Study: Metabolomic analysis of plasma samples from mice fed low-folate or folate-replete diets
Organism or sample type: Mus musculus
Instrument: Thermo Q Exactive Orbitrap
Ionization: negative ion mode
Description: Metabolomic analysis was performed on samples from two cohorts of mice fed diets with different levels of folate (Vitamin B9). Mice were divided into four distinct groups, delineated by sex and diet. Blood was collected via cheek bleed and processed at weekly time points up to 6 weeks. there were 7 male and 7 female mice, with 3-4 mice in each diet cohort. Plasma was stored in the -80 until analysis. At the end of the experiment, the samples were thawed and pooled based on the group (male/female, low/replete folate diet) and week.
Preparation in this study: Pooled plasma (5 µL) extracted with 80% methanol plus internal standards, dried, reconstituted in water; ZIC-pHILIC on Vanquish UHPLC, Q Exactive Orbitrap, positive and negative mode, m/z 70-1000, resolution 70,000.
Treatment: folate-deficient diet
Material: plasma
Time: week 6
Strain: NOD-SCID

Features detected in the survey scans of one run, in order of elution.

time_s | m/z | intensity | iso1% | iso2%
918 | 113.937 | 4.6e4 | - | -
926 | 125.900 | 3.8e4 | - | -
930 | 125.900 | 4.8e4 | - | -
936 | 143.108 | 2.8e5 | - | -
936 | 123.902 | 1.7e5 | - | -
936 | 206.047 | 7.1e4 | - | -
939 | 78.959 | 5.0e4 | - | -
941 | 123.902 | 1.8e5 | - | -
943 | 143.108 | 2.9e5 | - | -
943 | 406.904 | 2.2e5 | 22 | -
943 | 282.856 | 1.0e5 | - | -
943 | 370.870 | 4.8e4 | - | -
943 | 118.942 | 3.8e4 | - | -
944 | 310.903 | 1.3e5 | - | -
944 | 396.866 | 4.5e4 | 34 | -
944 | 134.961 | 4.0e4 | - | -
946 | 260.874 | 2.6e5 | - | -
946 | 336.899 | 1.7e5 | 21 | 14
948 | 194.906 | 3.5e5 | - | -
948 | 254.982 | 1.0e5 | - | -
948 | 158.926 | 9.8e4 | - | -
948 | 125.900 | 7.7e4 | - | -
948 | 78.959 | 5.5e4 | - | -
948 | 484.881 | 5.2e4 | 32 | -
949 | 114.936 | 5.0e4 | - | -
949 | 335.903 | 4.6e4 | - | -
952 | 318.859 | 1.5e5 | - | -
952 | 197.959 | 4.3e4 | - | -
953 | 340.841 | 5.2e4 | - | -
954 | 90.972 | 9.9e4 | - | -
955 | 195.906 | 6.1e4 | - | -
961 | 78.959 | 4.7e4 | - | -
964 | 208.935 | 7.2e4 | - | -
964 | 114.936 | 4.6e4 | - | -
965 | 143.108 | 2.7e5 | - | -
966 | 292.892 | 2.0e5 | - | -
967 | 286.913 | 3.8e4 | - | -
971 | 94.993 | 1.4e5 | - | -
972 | 156.944 | 1.3e5 | - | -
974 | 272.884 | 6.9e4 | - | -
